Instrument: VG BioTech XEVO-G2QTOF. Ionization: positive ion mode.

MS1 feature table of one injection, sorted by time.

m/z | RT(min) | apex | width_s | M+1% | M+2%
763.102 | 2.68 | 2.6e2 | 8 | - | -
393.068 | 2.68 | 2.6e2 | 7 | - | -
337.091 | 2.68 | 2.5e2 | 10 | - | -
181.089 | 2.68 | 2.0e2 | 11 | - | -
328.121 | 2.72 | 7.2e2 | 6 | - | -
325.092 | 2.72 | 6.6e2 | 6 | - | -
726.222 | 2.72 | 2.6e2 | 18 | - | -
335.072 | 2.72 | 2.1e2 | 7 | - | -
499.161 | 2.72 | 1.3e2 | 13 | - | -
207.101 | 2.74 | 6.5e2 | 13 | - | -
692.207 | 2.74 | 3.5e2 | 8 | - | -
339.151 | 2.74 | 2.7e2 | 7 | - | -
689.175 | 2.74 | 2.4e2 | 6 | - | -
113.059 | 2.74 | 1.9e2 | 14 | - | -
132.044 | 2.76 | 9.0e2 | 4 | - | -
692.172 | 2.76 | 7.7e2 | 3 | - | -
708.177 | 2.76 | 3.2e2 | 9 | - | -
243.172 | 2.76 | 1.8e2 | 4 | - | -
145.048 | 2.78 | 4.8e2 | 4 | - | -
95.084 | 2.78 | 3.0e2 | 4 | - | -
127.039 | 2.78 | 2.9e2 | 19 | - | -
693.187 | 2.78 | 2.2e2 | 8 | - | -
488.117 | 2.78 | 2.0e2 | 7 | - | -
159.091 | 2.79 | 7.1e2 | 5 | - | -
407.131 | 2.79 | 2.7e2 | 7 | - | -
458.238 | 2.82 | 7.0e2 | 8 | - | -
659.156 | 2.82 | 4.3e2 | 13 | - | -
708.189 | 2.85 | 7.6e2 | 7 | - | -
487.129 | 2.85 | 3.1e2 | 14 | - | -
472.253 | 2.85 | 2.8e2 | 8 | - | -
295.062 | 2.87 | 6.5e2 | 13 | - | -
705.170 | 2.87 | 5.2e2 | 10 | - | -
488.283 | 2.87 | 1.6e2 | 6 | - | -
550.288 | 2.89 | 8.4e2 | 4 | - | -
501.132 | 2.89 | 2.6e2 | 10 | - | -
723.216 | 2.89 | 2.4e2 | 14 | - | -
177.052 | 2.91 | 6.8e2 | 9 | - | -
707.198 | 2.91 | 5.7e2 | 9 | - | -
161.131 | 2.91 | 4.3e2 | 6 | - | -
159.115 | 2.91 | 2.4e2 | 11 | - | -
